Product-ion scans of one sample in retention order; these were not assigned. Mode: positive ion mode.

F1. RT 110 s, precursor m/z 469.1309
127.0423=11,167.0377=11,446.3922=8,469.1314=100

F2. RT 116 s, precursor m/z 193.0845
103.0565=5,105.0686=24,115.0514=5,131.0484=6,133.0640=53,161.0581=100,161.0840=10,171.9655=4,193.0870=57

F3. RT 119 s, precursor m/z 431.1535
345.1537=90,387.1558=100

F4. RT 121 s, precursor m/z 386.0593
167.0046=15,201.0224=14,247.0594=19,265.0768=32,271.0899=13,283.0832=100,301.0933=26,363.0478=66,381.0456=61,381.0978=17

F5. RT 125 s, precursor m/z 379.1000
235.0532=13,243.1715=9,259.0211=15,379.0946=100

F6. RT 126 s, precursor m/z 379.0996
152.1297=13,376.6670=3,379.1035=100

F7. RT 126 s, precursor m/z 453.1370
118.0562=9,402.1272=11,453.1407=100

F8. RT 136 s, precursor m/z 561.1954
376.0806=7,561.1916=100

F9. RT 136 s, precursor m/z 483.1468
161.0545=17,477.4330=4,481.0626=5,483.1432=100

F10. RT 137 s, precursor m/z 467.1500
201.0137=33,250.0083=22,398.1147=30,467.1474=100

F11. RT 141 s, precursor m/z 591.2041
202.0581=11,327.0712=14,429.1570=27,432.0694=2,435.8629=10,543.1301=3,591.2106=100

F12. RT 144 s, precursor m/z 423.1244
107.0832=8,183.0571=9,249.0227=4,391.8255=13,423.1228=100

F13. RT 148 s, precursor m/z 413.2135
87.0610=19,235.0810=14,303.0454=17,413.2175=100

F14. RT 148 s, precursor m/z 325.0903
163.0398=100,221.0385=13,265.0715=17,289.0665=21,325.0859=11

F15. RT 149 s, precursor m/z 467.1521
181.0507=9,311.9909=12,445.1550=8,467.1542=100

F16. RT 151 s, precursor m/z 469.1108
95.0840=16,261.0312=18,361.0704=14,377.0911=22,405.1220=33,440.0183=13,454.1118=14,466.8883=8,469.1149=100

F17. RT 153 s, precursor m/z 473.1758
164.0502=19,175.0291=4,177.0628=13,179.1428=7,187.1134=6,263.0907=8,265.9068=6,293.1056=7,457.5580=13,473.1737=100

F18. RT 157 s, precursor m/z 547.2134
177.0499=13,278.0502=5,367.1479=13,439.0312=13,547.2085=100

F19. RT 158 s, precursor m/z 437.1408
163.0412=13,368.0513=12,437.1430=100

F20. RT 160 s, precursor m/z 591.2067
177.0521=100,232.0696=92,250.0802=100

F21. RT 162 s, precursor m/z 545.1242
347.0735=14,545.1246=100

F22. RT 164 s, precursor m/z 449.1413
198.1775=16,353.2047=19,413.2545=16,440.9250=4,449.1377=100

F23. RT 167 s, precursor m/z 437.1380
163.0764=100

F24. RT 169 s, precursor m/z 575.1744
232.0668=10,234.9893=12,557.1696=15,557.2487=7,575.1758=100

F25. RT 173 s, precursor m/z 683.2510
312.1205=5,508.1264=13,683.2432=100

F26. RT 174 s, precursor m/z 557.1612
217.0546=6,232.0669=4,347.0660=11,447.1278=3,526.1500=2,539.2356=4,545.2768=2,557.1661=100

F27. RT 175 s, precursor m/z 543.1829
302.0943=7,541.2964=5,543.1841=100

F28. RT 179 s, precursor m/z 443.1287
117.0322=8,166.0114=2,177.0629=12,399.1817=1,403.0797=5,443.1301=100

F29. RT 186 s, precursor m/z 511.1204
203.0679=11,217.0839=9,333.2041=10,511.1210=100

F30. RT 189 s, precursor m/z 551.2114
135.0407=12,163.0404=100,209.1212=10,227.1271=9,325.0895=53,515.1866=9

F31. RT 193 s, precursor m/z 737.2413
452.6515=4,496.0235=13,541.1760=17,579.8920=14,633.4420=19,726.6832=10,737.2358=100

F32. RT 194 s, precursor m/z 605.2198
563.1869=10,605.2177=100

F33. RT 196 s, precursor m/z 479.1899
227.0639=10,271.0405=10,285.9987=19,302.0390=16,435.2058=26,479.1913=100

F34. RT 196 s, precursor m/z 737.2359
511.1555=14,527.1035=9,527.1491=7,541.1648=23,649.0679=13,728.1793=8,732.7516=5,737.2443=100

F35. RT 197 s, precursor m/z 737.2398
91.0605=32,172.0516=81,185.0579=100,527.1443=64,541.1760=61,726.1044=34

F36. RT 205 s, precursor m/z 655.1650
145.0227=5,177.0517=17,192.9477=9,230.0120=4,302.0384=49,303.0442=13,317.0662=100,318.0803=14,339.1231=9,627.1979=5

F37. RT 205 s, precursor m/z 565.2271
89.0363=6,109.0275=4,117.0366=7,149.0605=6,177.0531=100,177.0842=11,195.0670=12,333.0660=6,339.1070=28

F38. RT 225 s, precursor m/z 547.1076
287.0535=100,505.1003=14,547.1072=60

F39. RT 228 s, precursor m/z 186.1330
75.0263=15,99.0620=10,99.0759=9,127.0950=35,143.0856=6,145.1040=24,161.0976=8,163.1135=100,163.9640=10,181.1298=32,
186.1314=40

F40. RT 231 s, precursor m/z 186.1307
89.0438=11,127.0915=17,135.0843=12,142.8951=13,145.1017=20,161.0972=16,161.9967=13,163.1150=100,181.1240=53,186.1309=46

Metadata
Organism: Rosmarinus officinalis
Mass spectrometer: Maxis II qTOF
Material: leaf
Method: Maxis II qTOF
Setting: plant zone 9
Data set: Rosmarinus officinalis - Rosemary plant - 3D molecular cartography
Tags: Rosmary, 3d molecular cartography
